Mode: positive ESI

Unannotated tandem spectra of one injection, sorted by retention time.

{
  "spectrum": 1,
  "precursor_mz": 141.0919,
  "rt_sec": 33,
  "peakList": [[81.0658, 7], [94.0280, 8], [95.0463, 5], [97.0643, 100], [98.0598, 5], [99.0414, 8], [113.0477, 4], [116.0019, 4], [122.0228, 6], [122.0707, 5], [123.0417, 10], [123.0809, 5], [141.0879, 20]]
}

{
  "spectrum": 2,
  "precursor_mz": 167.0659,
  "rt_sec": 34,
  "peakList": [[79.0517, 4], [84.9608, 13], [96.0795, 5], [101.0269, 8], [102.9681, 6], [120.0819, 100], [121.0577, 10], [121.0858, 5], [123.0152, 4], [123.0481, 8], [124.9813, 5], [125.0232, 4], [131.0500, 6], [133.0451, 4], [137.0260, 6], [143.9969, 3], [147.9723, 6], [149.0560, 3], [151.0400, 4], [156.0065, 6], [162.0136, 3], [167.0675, 67]]
}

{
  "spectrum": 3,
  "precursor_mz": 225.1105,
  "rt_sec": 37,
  "peakList": [[84.0804, 8], [108.0452, 8], [111.0457, 8], [122.0640, 6], [127.0744, 6], [135.0898, 9], [140.1151, 7], [141.0112, 9], [155.0715, 6], [158.9655, 7], [159.9638, 8], [161.0243, 7], [163.0759, 6], [167.0369, 7], [168.0505, 9], [178.0706, 8], [179.0650, 8], [183.0743, 8], [188.9909, 8], [191.0089, 8], [191.1173, 7], [191.1328, 7], [196.1011, 9], [202.9828, 11], [206.0830, 15], [207.1006, 6], [207.1381, 6], [225.1121, 100]]
}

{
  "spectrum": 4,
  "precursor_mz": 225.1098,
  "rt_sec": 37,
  "peakList": [[83.0478, 4], [86.9768, 7], [89.0610, 6], [95.0457, 7], [111.0579, 9], [124.0685, 6], [125.0226, 5], [131.0729, 7], [137.1072, 5], [141.0928, 5], [151.0352, 6], [153.0532, 7], [159.0680, 7], [160.0781, 7], [164.1044, 7], [168.1060, 5], [170.0627, 6], [181.0413, 10], [186.0112, 9], [189.0816, 7], [191.0340, 7], [193.0384, 14], [202.9921, 9], [206.0642, 4], [206.0969, 6], [207.0904, 6], [210.1051, 9], [225.1092, 100]]
}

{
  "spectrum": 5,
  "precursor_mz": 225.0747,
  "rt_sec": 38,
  "peakList": [[112.9927, 20], [119.0641, 13], [122.0956, 11], [123.0807, 17], [126.0194, 18], [130.0577, 21], [135.0656, 15], [136.0633, 13], [138.0548, 17], [140.0302, 15], [147.1109, 12], [165.1329, 13], [168.0764, 16], [178.1228, 11], [179.0678, 10], [179.0897, 12], [181.0496, 24], [189.0830, 11], [199.0460, 11], [201.0405, 17], [206.0758, 36], [207.1038, 11], [209.0437, 14], [209.0956, 14], [209.1503, 11], [220.0014, 14], [223.0559, 11], [225.0714, 100]]
}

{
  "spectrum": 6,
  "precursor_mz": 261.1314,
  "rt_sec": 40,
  "peakList": [[83.0066, 5], [97.1067, 5], [100.9359, 11], [102.0894, 6], [137.0550, 7], [146.9954, 8], [148.9891, 8], [157.0805, 4], [163.1078, 4], [181.0490, 8], [187.1270, 5], [191.0258, 4], [191.0944, 7], [194.9953, 7], [200.0827, 7], [202.0545, 4], [207.0321, 7], [225.0942, 5], [242.1337, 4], [259.1349, 8], [261.1291, 100]]
}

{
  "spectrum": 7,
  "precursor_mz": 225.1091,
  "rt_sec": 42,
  "peakList": [[95.0908, 11], [109.0655, 5], [129.9764, 5], [137.0603, 8], [138.0544, 5], [141.0940, 5], [151.0442, 5], [161.0651, 6], [165.0884, 6], [168.0653, 6], [178.0491, 7], [180.0342, 9], [180.0721, 6], [182.0708, 10], [195.1142, 6], [198.0095, 8], [207.9877, 6], [208.0818, 12], [209.0453, 6], [225.1096, 100]]
}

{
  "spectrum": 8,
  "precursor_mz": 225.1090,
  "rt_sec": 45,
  "peakList": [[85.0641, 6], [113.0574, 7], [120.0429, 8], [121.0640, 7], [125.0165, 7], [127.0759, 7], [135.0583, 7], [136.0383, 7], [137.0220, 9], [139.0799, 11], [141.0551, 7], [144.0245, 9], [155.0709, 7], [157.0818, 6], [161.0280, 9], [165.0531, 7], [167.0680, 7], [167.1089, 9], [178.1235, 8], [191.0210, 7], [196.0983, 9], [206.0455, 8], [206.0745, 8], [207.1339, 7], [208.0207, 8], [213.9800, 8], [216.9718, 11], [225.1075, 100]]
}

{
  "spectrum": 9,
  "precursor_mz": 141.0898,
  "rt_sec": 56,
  "peakList": [[81.0652, 9], [83.0508, 6], [85.0674, 9], [95.0484, 5], [95.0852, 10], [97.0656, 100], [97.1008, 4], [108.0253, 6], [109.0410, 6], [112.0279, 5], [113.0980, 13], [113.9636, 3], [117.0384, 4], [118.0456, 34], [123.0890, 6], [125.0966, 5], [126.0476, 4], [127.0510, 21], [129.0618, 3], [139.0477, 5], [139.0751, 4], [141.0900, 44]]
}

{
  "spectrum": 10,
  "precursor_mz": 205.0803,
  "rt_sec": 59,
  "peakList": [[111.0885, 7], [118.0614, 9], [126.0498, 6], [135.0467, 10], [138.0435, 8], [143.0730, 7], [144.0782, 7], [146.0611, 24], [159.0933, 18], [163.0839, 10], [169.0825, 14], [181.1325, 7], [186.1542, 6], [187.0724, 8], [188.0723, 100], [189.0800, 11], [193.0791, 9], [203.0096, 8]]
}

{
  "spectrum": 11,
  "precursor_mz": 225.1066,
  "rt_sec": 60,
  "peakList": [[95.0830, 4], [109.0632, 5], [112.0437, 6], [127.0411, 6], [136.0505, 7], [137.0549, 8], [139.0740, 6], [141.0798, 6], [149.0357, 7], [149.0617, 8], [161.0187, 7], [167.0706, 5], [178.0521, 4], [181.1186, 8], [182.0706, 6], [189.1305, 6], [191.0633, 10], [191.1029, 7], [195.0599, 5], [195.9688, 7], [200.9496, 5], [201.0121, 5], [205.0344, 5], [207.0960, 5], [213.0352, 6], [215.0586, 8], [223.0949, 5], [225.1104, 100]]
}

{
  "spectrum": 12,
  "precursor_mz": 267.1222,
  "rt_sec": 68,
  "peakList": [[109.0302, 5], [111.0810, 7], [118.9442, 12], [121.0950, 5], [135.0421, 6], [136.0674, 6], [142.9459, 10], [148.1191, 7], [155.0691, 7], [166.0671, 8], [169.0451, 7], [171.1741, 5], [173.9912, 10], [211.1202, 9], [221.1456, 7], [226.9991, 5], [227.0203, 6], [227.0712, 7], [247.0733, 8], [249.0814, 6], [258.0906, 6], [267.1190, 100]]
}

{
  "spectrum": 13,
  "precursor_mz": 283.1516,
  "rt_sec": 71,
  "peakList": [[113.0590, 9], [125.0217, 7], [125.0595, 8], [139.0814, 7], [143.1067, 15], [146.9889, 8], [156.0771, 7], [171.1268, 10], [182.0814, 7], [189.0940, 10], [193.0593, 5], [194.0503, 6], [202.0895, 7], [207.0614, 15], [208.0848, 8], [208.1424, 7], [219.0172, 7], [223.0995, 8], [225.0919, 8], [228.0603, 9], [231.1403, 14], [237.0726, 7], [241.1657, 7], [257.0803, 11], [265.0827, 9], [277.0943, 6], [281.1313, 7], [283.1521, 100]]
}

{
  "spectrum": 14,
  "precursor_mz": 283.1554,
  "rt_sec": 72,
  "peakList": [[81.0690, 6], [89.0574, 5], [105.0745, 7], [114.0553, 6], [127.0403, 5], [138.0511, 7], [147.0957, 5], [163.0684, 6], [167.0700, 8], [197.0756, 5], [208.0790, 6], [209.0877, 4], [209.1118, 6], [213.9565, 5], [214.0872, 5], [218.0806, 6], [223.0910, 8], [226.1177, 4], [228.1025, 7], [236.0610, 7], [236.1265, 4], [255.0280, 5], [258.0684, 5], [261.0524, 5], [262.0114, 5], [265.1348, 4], [281.1421, 12], [283.1525, 100]]
}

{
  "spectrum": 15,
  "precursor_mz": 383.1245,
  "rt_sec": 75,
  "peakList": [[83.0856, 5], [115.0877, 6], [149.0564, 8], [164.9212, 5], [181.0850, 18], [182.9718, 8], [183.0988, 9], [184.1071, 9], [187.0321, 7], [192.0431, 9], [201.0867, 5], [207.1023, 7], [216.9981, 7], [221.0845, 11], [223.0560, 8], [223.0953, 100], [224.1003, 11], [225.0605, 5], [225.1100, 70], [243.0799, 9], [249.1142, 7], [288.0595, 8], [290.0994, 6], [308.0320, 10], [337.0840, 5], [350.0856, 6], [361.0629, 5], [381.2071, 10]]
}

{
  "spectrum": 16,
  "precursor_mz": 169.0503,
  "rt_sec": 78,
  "peakList": [[85.0622, 6], [95.0864, 5], [109.0638, 6], [111.0103, 7], [111.0423, 12], [114.9488, 10], [118.9198, 5], [123.0408, 4], [123.0813, 13], [133.0647, 9], [139.0109, 7], [141.0531, 41], [142.0564, 5], [151.0388, 5], [151.0752, 10], [152.0824, 8], [153.0859, 6], [154.0252, 12], [169.0473, 100]]
}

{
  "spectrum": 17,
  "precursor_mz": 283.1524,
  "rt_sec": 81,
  "peakList": [[85.0229, 6], [89.0573, 8], [130.0481, 7], [133.0927, 16], [146.0755, 5], [159.0287, 9], [165.1391, 6], [169.0549, 6], [175.0141, 11], [179.0349, 8], [184.0715, 7], [187.0279, 8], [190.0926, 7], [195.1000, 10], [213.0400, 5], [215.9643, 6], [217.0789, 6], [219.0548, 6], [221.1135, 6], [223.0917, 7], [225.0806, 8], [230.0746, 6], [233.0894, 7], [236.0014, 6], [239.0546, 14], [257.0739, 5], [261.0638, 7], [283.1527, 100]]
}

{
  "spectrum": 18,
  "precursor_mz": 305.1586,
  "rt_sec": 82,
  "peakList": [[100.0451, 4], [137.0589, 34], [149.0545, 3], [151.0378, 9], [153.0856, 3], [154.0945, 3], [156.9988, 5], [181.0470, 6], [190.1109, 3], [213.1010, 7], [217.0399, 3], [219.1078, 4], [221.0376, 4], [223.0904, 4], [231.0806, 4], [244.0671, 4], [303.0860, 6], [303.1417, 3], [305.1562, 100]]
}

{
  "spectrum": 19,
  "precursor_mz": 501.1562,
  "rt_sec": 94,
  "peakList": [[137.0565, 16], [154.9898, 6], [189.1421, 7], [200.0708, 7], [215.0619, 10], [227.0826, 6], [247.0876, 7], [257.0687, 9], [264.0306, 8], [273.1115, 6], [281.0930, 7], [281.1343, 8], [283.1527, 6], [285.0213, 8], [285.1685, 8], [299.1239, 14], [299.1499, 13], [327.1562, 7], [339.1450, 6], [343.1067, 12], [359.1388, 9], [394.7153, 7], [438.9915, 7], [439.1632, 6], [444.0606, 6], [484.1542, 7], [499.1552, 8], [501.1541, 100]]
}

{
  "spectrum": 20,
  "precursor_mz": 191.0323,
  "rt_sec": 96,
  "peakList": [[130.1356, 61], [137.0341, 91], [144.0759, 73], [144.0939, 76], [149.0507, 61], [155.0924, 48], [166.0406, 73], [167.0487, 67], [172.0929, 61], [173.0181, 52], [173.0700, 67], [173.1340, 58], [180.0464, 100]]
}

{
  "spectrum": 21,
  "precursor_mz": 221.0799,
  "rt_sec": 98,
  "peakList": [[97.0647, 12], [130.9880, 6], [152.0647, 6], [153.0374, 7], [161.0930, 6], [167.0705, 7], [171.0798, 5], [175.0356, 8], [176.0311, 6], [176.9961, 6], [183.0558, 10], [221.0779, 100]]
}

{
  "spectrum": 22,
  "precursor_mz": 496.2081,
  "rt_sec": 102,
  "peakList": [[137.0591, 14], [153.0513, 12], [165.0935, 9], [185.0805, 100], [186.0881, 32], [203.1054, 8], [205.0402, 13], [233.0186, 11], [242.0842, 8], [242.1044, 9], [247.1203, 9], [251.1240, 17], [255.1026, 15], [257.0114, 8], [259.0665, 10], [276.0758, 14], [281.1306, 17], [283.1546, 22], [293.0732, 10], [297.0449, 9], [297.1122, 9], [299.1292, 14], [321.1187, 9], [347.1413, 11], [363.0563, 11], [369.1127, 8], [435.1242, 11], [480.1509, 10]]
}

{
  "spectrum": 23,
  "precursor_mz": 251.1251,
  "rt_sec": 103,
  "peakList": [[85.0665, 3], [124.0826, 3], [125.0569, 3], [127.0754, 2], [133.0910, 5], [135.1172, 2], [137.0626, 3], [144.0565, 3], [154.0950, 3], [185.0815, 2], [198.0583, 3], [209.0925, 3], [211.0893, 3], [214.0109, 2], [215.1322, 5], [228.1202, 3], [229.0804, 4], [230.0530, 3], [231.0545, 3], [233.0143, 3], [233.1079, 3], [233.1368, 4], [234.1174, 3], [247.0301, 5], [251.1273, 100]]
}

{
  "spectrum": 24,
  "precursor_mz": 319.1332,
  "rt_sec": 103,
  "peakList": [[87.0992, 39], [121.0408, 33], [141.0900, 31], [154.0733, 29], [155.0658, 40], [159.0939, 35], [175.9603, 33], [182.0534, 32], [185.0471, 39], [186.0621, 39], [201.1604, 36], [203.0654, 29], [204.0565, 39], [207.1008, 37], [215.1818, 36], [227.0628, 29], [249.1831, 31], [261.1120, 36], [261.1348, 37], [263.0929, 64], [267.1313, 35], [267.1536, 35], [272.0798, 44], [277.0560, 45], [282.0587, 33], [300.1849, 40], [303.1572, 100], [317.1753, 51]]
}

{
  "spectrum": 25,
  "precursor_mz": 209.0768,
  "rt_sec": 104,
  "peakList": [[79.0506, 6], [81.0696, 8], [95.0489, 6], [117.0785, 9], [129.0891, 7], [131.0736, 7], [135.0847, 13], [141.0915, 5], [148.0380, 7], [151.0265, 8], [151.1121, 8], [165.0539, 13], [172.9715, 6], [173.0136, 5], [191.0679, 6], [191.1043, 9], [191.1428, 6], [193.1223, 5], [209.0794, 100]]
}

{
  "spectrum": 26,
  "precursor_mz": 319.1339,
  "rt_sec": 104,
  "peakList": [[81.0336, 8], [98.0599, 8], [125.0540, 7], [141.0659, 6], [153.0507, 6], [166.0764, 9], [170.0664, 6], [189.0873, 7], [194.0689, 7], [198.0800, 7], [200.1016, 9], [207.1404, 7], [209.0602, 7], [209.1003, 8], [224.0778, 7], [224.0979, 7], [234.9880, 7], [236.0737, 7], [243.0894, 7], [245.0708, 7], [249.1493, 7], [251.0960, 10], [279.0965, 10], [293.0542, 7], [301.1300, 9], [303.1313, 10], [317.1117, 12], [319.1365, 100]]
}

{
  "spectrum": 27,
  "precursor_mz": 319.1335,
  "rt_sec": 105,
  "peakList": [[81.0326, 5], [114.0539, 5], [150.0898, 7], [167.0798, 6], [178.0640, 4], [179.0701, 6], [185.0492, 5], [185.0982, 5], [191.0670, 5], [196.0631, 6], [198.0891, 4], [198.1028, 5], [200.1018, 14], [207.0760, 6], [207.1069, 4], [218.0786, 4], [223.0949, 5], [227.0853, 5], [234.0551, 4], [236.0767, 4], [262.1332, 4], [274.1088, 6], [280.0984, 4], [283.0836, 7], [302.9195, 5], [303.1436, 6], [317.0943, 8], [319.1380, 100]]
}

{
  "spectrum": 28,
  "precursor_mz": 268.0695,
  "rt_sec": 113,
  "peakList": [[109.0660, 100], [111.0435, 59], [123.0817, 43], [141.0353, 73], [165.0488, 64], [167.1088, 61], [168.0473, 77], [175.0676, 45], [176.9950, 64], [177.1100, 73], [185.0860, 45], [197.0802, 55], [205.0796, 59], [209.1214, 64], [215.0405, 68], [223.1393, 75], [231.1018, 50], [231.1369, 55], [232.0560, 68], [236.9741, 73], [249.0799, 59], [249.1101, 61], [249.1444, 98], [251.1269, 91], [251.1660, 48], [255.0319, 66], [259.0587, 66], [262.0770, 91]]
}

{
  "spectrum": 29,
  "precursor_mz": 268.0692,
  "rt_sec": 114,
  "peakList": [[123.0782, 55], [133.0819, 65], [141.0428, 57], [147.0489, 50], [150.0580, 55], [151.0767, 55], [158.0600, 70], [161.0935, 57], [163.1089, 85], [173.0500, 92], [177.0575, 80], [183.0679, 40], [183.0971, 65], [185.0778, 70], [193.1260, 50], [194.0569, 48], [200.0368, 62], [204.9780, 42], [208.1663, 50], [210.1229, 50], [211.0765, 70], [225.0851, 72], [226.0238, 50], [232.1058, 55], [236.1529, 50], [250.1519, 100], [259.1176, 40]]
}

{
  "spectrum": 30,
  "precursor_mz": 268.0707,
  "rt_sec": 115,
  "peakList": [[95.0501, 67], [99.0446, 74], [101.0233, 51], [128.9814, 51], [133.0508, 55], [135.0794, 86], [141.0686, 47], [145.0678, 65], [151.0631, 71], [167.0308, 51], [167.0779, 51], [172.1288, 47], [176.0518, 49], [186.0884, 100], [193.0830, 49], [197.0754, 59], [209.1205, 73], [217.0756, 73], [218.0479, 51], [222.0044, 45], [231.1384, 71], [232.0601, 55], [232.1280, 67], [241.0603, 82], [251.0892, 84], [252.1093, 96], [253.1068, 59], [255.0772, 57]]
}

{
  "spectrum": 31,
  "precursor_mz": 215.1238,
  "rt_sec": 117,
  "peakList": [[83.0514, 3], [111.0844, 5], [119.0912, 3], [121.0312, 4], [121.0618, 3], [130.0623, 3], [139.0757, 4], [144.0810, 5], [151.1154, 7], [152.0628, 5], [154.9433, 3], [159.0719, 4], [164.9861, 3], [167.0255, 4], [167.0763, 5], [168.0754, 5], [169.0202, 4], [170.0424, 4], [171.0838, 4], [171.1035, 6], [179.0742, 4], [179.1039, 6], [196.0930, 7], [198.1478, 8], [199.0967, 6], [203.9916, 3], [204.0598, 3], [215.1247, 100]]
}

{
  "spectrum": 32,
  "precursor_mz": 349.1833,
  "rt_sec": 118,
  "peakList": [[125.0629, 3], [153.0540, 31], [154.0607, 20], [155.0330, 4], [185.0811, 100], [186.0836, 9], [211.0919, 4], [347.1788, 4], [349.1862, 69]]
}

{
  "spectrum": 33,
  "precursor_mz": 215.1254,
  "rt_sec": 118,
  "peakList": [[87.0407, 5], [105.0725, 5], [121.1007, 6], [127.0742, 4], [129.1550, 4], [135.0818, 7], [137.0939, 5], [149.0602, 4], [151.1106, 3], [167.0654, 4], [176.0705, 6], [178.0490, 4], [179.1052, 5], [180.1386, 5], [185.0492, 5], [193.0521, 5], [197.1149, 10], [198.1508, 11], [200.0977, 5], [201.0553, 9], [215.1261, 100]]
}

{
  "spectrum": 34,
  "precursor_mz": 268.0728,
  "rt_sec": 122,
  "peakList": [[121.0331, 15], [123.0662, 18], [124.0412, 15], [129.0657, 16], [139.0266, 21], [141.0872, 20], [145.1026, 17], [151.1006, 16], [153.0896, 15], [156.0089, 100], [159.0506, 16], [180.0976, 14], [181.0873, 22], [181.1372, 14], [193.1234, 17], [205.1576, 17], [207.1366, 14], [208.1330, 15], [209.0111, 15], [209.1172, 14], [215.1426, 20], [221.1186, 21], [223.1199, 16], [225.1105, 18], [234.1582, 18], [236.0414, 21], [249.1418, 21], [261.0635, 17]]
}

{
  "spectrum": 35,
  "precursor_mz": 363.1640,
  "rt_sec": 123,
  "peakList": [[75.0275, 3], [113.0850, 4], [139.0540, 5], [139.0699, 5], [141.0509, 4], [147.0981, 3], [147.1202, 4], [147.9863, 3], [173.0952, 5], [203.0102, 3], [203.0573, 3], [207.0629, 3], [211.0475, 3], [214.0682, 3], [231.0541, 4], [237.0860, 5], [266.0795, 5], [272.9845, 3], [273.0927, 3], [286.1975, 3], [304.0940, 5], [305.1625, 9], [306.1601, 4], [319.0608, 3], [327.1799, 4], [355.1336, 3], [361.2033, 3], [363.1625, 100]]
}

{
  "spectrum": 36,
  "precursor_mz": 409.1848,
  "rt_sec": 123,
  "peakList": [[103.0545, 5], [112.0593, 5], [127.0402, 5], [127.0757, 7], [133.0194, 7], [137.0513, 6], [157.1332, 5], [179.0674, 6], [196.0648, 5], [205.0113, 6], [205.0585, 12], [209.0497, 5], [209.0763, 9], [216.1111, 6], [239.1236, 7], [242.0128, 5], [257.0413, 5], [268.0708, 6], [284.1224, 5], [285.1382, 7], [298.1254, 5], [308.0964, 6], [308.9979, 7], [337.1345, 6], [357.0984, 12], [392.2066, 10], [407.1605, 12], [409.1833, 100]]
}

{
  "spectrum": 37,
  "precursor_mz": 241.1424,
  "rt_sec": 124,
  "peakList": [[77.0374, 6], [99.0501, 6], [108.0487, 7], [111.0320, 7], [113.0717, 10], [123.0839, 12], [130.0778, 6], [136.0829, 6], [141.0544, 6], [150.0825, 7], [152.0402, 8], [153.0904, 7], [159.0967, 8], [161.0965, 8], [162.0274, 7], [163.0435, 7], [165.0950, 10], [180.0747, 8], [181.0417, 7], [181.0852, 16], [195.0811, 9], [196.0649, 6], [196.1130, 6], [225.1130, 13], [225.1419, 9], [229.0757, 7], [239.1379, 7], [241.1393, 100]]
}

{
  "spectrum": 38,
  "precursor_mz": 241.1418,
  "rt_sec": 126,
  "peakList": [[84.9685, 5], [86.0973, 7], [95.0914, 6], [119.0641, 4], [123.0808, 10], [123.1160, 4], [126.0548, 12], [145.1050, 8], [152.1084, 4], [161.0945, 5], [165.0959, 5], [169.0923, 5], [177.0961, 4], [179.0772, 9], [183.1088, 6], [187.0099, 5], [187.1107, 4], [189.0275, 7], [189.0622, 4], [194.0267, 4], [198.0770, 6], [205.0477, 5], [207.1019, 7], [208.0610, 7], [220.9646, 5], [222.9997, 6], [229.0856, 10], [241.1415, 100]]
}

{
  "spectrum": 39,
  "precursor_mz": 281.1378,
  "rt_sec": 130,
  "peakList": [[82.0733, 5], [103.0740, 6], [109.0904, 7], [111.0695, 5], [118.0674, 4], [126.0677, 5], [143.0667, 5], [143.0829, 5], [150.0912, 4], [177.0936, 5], [181.0790, 5], [181.1184, 4], [197.0886, 7], [233.0777, 7], [234.1124, 6], [237.0211, 5], [245.1165, 5], [247.1277, 8], [255.0574, 5], [257.1352, 5], [263.0874, 6], [263.1356, 6], [265.1358, 9], [271.0249, 4], [271.0535, 4], [275.1208, 8], [279.1618, 4], [281.1366, 100]]
}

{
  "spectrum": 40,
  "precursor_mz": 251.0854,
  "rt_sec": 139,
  "peakList": [[87.0450, 56], [101.0240, 44], [105.0203, 61], [146.0635, 41], [154.0858, 46], [169.1146, 31], [170.0747, 41], [171.0742, 35], [178.0615, 35], [183.0525, 52], [187.1571, 70], [190.1294, 43], [193.0599, 52], [197.1169, 46], [198.0313, 52], [204.0715, 44], [210.0678, 35], [214.0452, 48], [217.0419, 31], [221.1114, 100], [225.0386, 30], [227.0228, 31], [229.0948, 69], [233.0809, 59], [234.1372, 54], [235.1009, 35], [242.0810, 91], [249.1227, 43]]
}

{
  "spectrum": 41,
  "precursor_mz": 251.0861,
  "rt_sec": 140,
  "peakList": [[95.0848, 80], [98.0597, 80], [118.0656, 57], [120.0803, 49], [151.0749, 60], [152.0729, 57], [165.0509, 91], [173.0943, 83], [175.1171, 63], [176.0473, 83], [181.0468, 86], [187.0687, 94], [197.1164, 74], [199.1102, 51], [201.0087, 57], [201.1221, 94], [204.0980, 100], [205.0775, 74], [212.0887, 91], [217.1245, 57], [224.0859, 60], [231.0951, 77], [233.0841, 54], [233.1210, 80], [234.0065, 69], [234.1091, 54], [235.1351, 60], [236.0952, 57]]
}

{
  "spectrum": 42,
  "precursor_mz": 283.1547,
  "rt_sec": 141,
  "peakList": [[79.0555, 3], [107.0460, 3], [109.0646, 5], [123.0765, 5], [126.0664, 3], [127.0773, 3], [133.1047, 3], [137.0806, 4], [150.0690, 3], [152.0540, 3], [164.1090, 4], [169.1120, 3], [185.1127, 3], [191.0635, 3], [195.0993, 8], [201.1527, 3], [205.1204, 8], [221.1219, 3], [231.1077, 4], [247.1313, 7], [248.1354, 4], [251.0869, 9], [265.1473, 16], [266.1431, 3], [267.1657, 3], [281.0859, 3], [281.1294, 9], [283.1517, 100]]
}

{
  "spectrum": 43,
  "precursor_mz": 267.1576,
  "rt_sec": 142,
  "peakList": [[84.9607, 2], [94.0414, 3], [117.0928, 2], [130.0782, 3], [135.0430, 3], [145.0662, 3], [145.1019, 3], [146.1031, 2], [149.0971, 5], [149.1351, 2], [160.9859, 3], [161.1232, 2], [169.1218, 3], [173.0946, 2], [174.0983, 2], [192.1191, 3], [193.0876, 4], [198.0579, 2], [205.1258, 2], [210.0667, 3], [221.1565, 11], [225.0708, 2], [231.1342, 8], [249.1148, 3], [249.1486, 12], [250.1213, 3], [250.1557, 3], [267.1570, 100]]
}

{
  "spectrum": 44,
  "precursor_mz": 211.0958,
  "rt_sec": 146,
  "peakList": [[86.0945, 7], [101.0598, 6], [108.0755, 5], [109.0685, 7], [113.0602, 9], [118.0824, 5], [118.8371, 6], [121.0638, 11], [121.0981, 6], [125.0926, 6], [136.9897, 6], [140.0465, 5], [144.0509, 5], [147.0445, 5], [151.0722, 5], [151.1096, 7], [152.1011, 5], [157.0128, 7], [158.0618, 7], [163.0750, 14], [164.0652, 8], [167.0726, 14], [181.0849, 6], [193.1252, 13], [195.0992, 5], [195.1521, 6], [209.1075, 7], [211.0940, 100]]
}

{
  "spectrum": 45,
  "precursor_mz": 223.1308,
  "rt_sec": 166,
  "peakList": [[83.0513, 4], [94.0406, 5], [94.0536, 4], [99.0394, 5], [109.0569, 5], [121.0996, 5], [122.0711, 5], [123.0432, 10], [123.0784, 9], [133.0296, 5], [134.0992, 4], [147.1149, 5], [149.1295, 4], [163.1110, 6], [165.1232, 5], [166.0818, 5], [170.1653, 4], [178.0948, 4], [181.1132, 4], [187.0759, 3], [192.0906, 8], [204.1361, 6], [205.0843, 4], [205.1375, 5], [207.0767, 5], [207.1427, 11], [219.1052, 6], [223.1320, 100]]
}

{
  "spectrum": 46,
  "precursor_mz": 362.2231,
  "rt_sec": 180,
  "peakList": [[80.0555, 19], [87.0447, 4], [89.0593, 79], [102.0687, 36], [107.0692, 6], [111.0717, 12], [124.0833, 9], [133.0605, 4], [133.0856, 100], [146.0947, 16], [155.0996, 47], [162.0619, 6], [164.1050, 6], [167.0711, 4], [168.1075, 7], [177.1124, 53], [178.1178, 4], [181.0469, 4], [183.1119, 4], [189.1294, 5], [199.1250, 7], [221.1406, 8], [243.1530, 6], [249.1852, 4], [283.1742, 4], [308.1977, 5], [327.2302, 7], [362.2237, 33]]
}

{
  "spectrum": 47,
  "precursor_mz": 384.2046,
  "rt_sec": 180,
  "peakList": [[99.0667, 3], [131.0690, 2], [139.0663, 3], [144.0737, 2], [151.0423, 2], [165.1313, 2], [166.0886, 5], [177.1141, 3], [188.0991, 5], [189.1356, 2], [193.0721, 3], [195.1374, 4], [202.0591, 3], [203.0643, 3], [222.1400, 2], [225.0668, 2], [233.0957, 3], [258.0811, 3], [260.0426, 2], [267.1098, 3], [273.1550, 2], [274.2879, 2], [290.1184, 5], [349.1971, 3], [365.1983, 3], [382.1935, 9], [382.6721, 3], [384.2041, 100]]
}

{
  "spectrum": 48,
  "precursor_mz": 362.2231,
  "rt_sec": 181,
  "peakList": [[80.0551, 24], [81.0364, 9], [89.0595, 100], [102.0698, 10], [109.0994, 9], [112.0916, 9], [124.0810, 27], [133.0869, 61], [138.0645, 12], [151.1177, 9], [155.0961, 19], [165.0980, 12], [167.0754, 17], [177.1104, 46], [181.0506, 22], [207.0680, 9], [221.1425, 12], [222.1412, 11], [249.1089, 12], [254.1240, 10], [258.1084, 10], [268.0876, 13], [285.1136, 16], [290.0292, 9], [305.1083, 12], [309.1294, 10], [309.1917, 21], [327.1903, 12]]
}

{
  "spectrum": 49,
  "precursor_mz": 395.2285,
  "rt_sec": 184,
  "peakList": [[80.0560, 10], [89.0587, 100], [102.0667, 14], [125.0974, 13], [133.0866, 70], [139.0704, 13], [144.0740, 30], [166.0896, 73], [175.0990, 12], [177.0477, 11], [177.0700, 14], [177.1157, 16], [188.1034, 41], [189.1074, 20], [193.0952, 15], [203.0800, 11], [210.1154, 30], [211.1177, 14], [215.1475, 10], [221.1365, 14], [232.1322, 14], [261.1230, 10], [262.1526, 46], [283.1731, 11], [335.1898, 13], [351.1673, 11], [384.2342, 11], [393.1908, 34]]
}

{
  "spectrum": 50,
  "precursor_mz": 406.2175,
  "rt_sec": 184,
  "peakList": [[85.0302, 2], [89.0608, 4], [125.1009, 3], [133.0892, 3], [179.0721, 4], [180.0904, 4], [188.1019, 4], [191.0775, 3], [195.0605, 3], [223.0933, 2], [231.1378, 3], [243.1331, 3], [263.1345, 3], [277.1384, 2], [282.1310, 3], [283.1712, 3], [302.0950, 3], [324.1035, 4], [353.2128, 3], [387.1095, 4], [387.2036, 2], [395.2247, 5], [403.2094, 4], [403.7073, 14], [404.2249, 4], [404.2536, 5], [404.7140, 3], [406.2179, 100]]
}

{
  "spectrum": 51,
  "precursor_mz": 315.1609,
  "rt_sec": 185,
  "peakList": [[93.0311, 10], [95.0818, 9], [99.0435, 11], [107.0484, 100], [133.0640, 59], [149.0579, 13], [149.0858, 8], [157.0775, 8], [159.0792, 10], [175.0908, 13], [191.1048, 20], [192.1057, 10], [193.1039, 8], [199.0665, 8], [211.0738, 20], [219.0801, 14], [220.0848, 10], [237.0921, 78], [238.0950, 10], [253.0838, 16], [277.1371, 8], [279.1420, 10], [295.1286, 47], [296.1366, 29], [297.1428, 13], [297.1672, 16], [298.1511, 8], [299.1477, 9]]
}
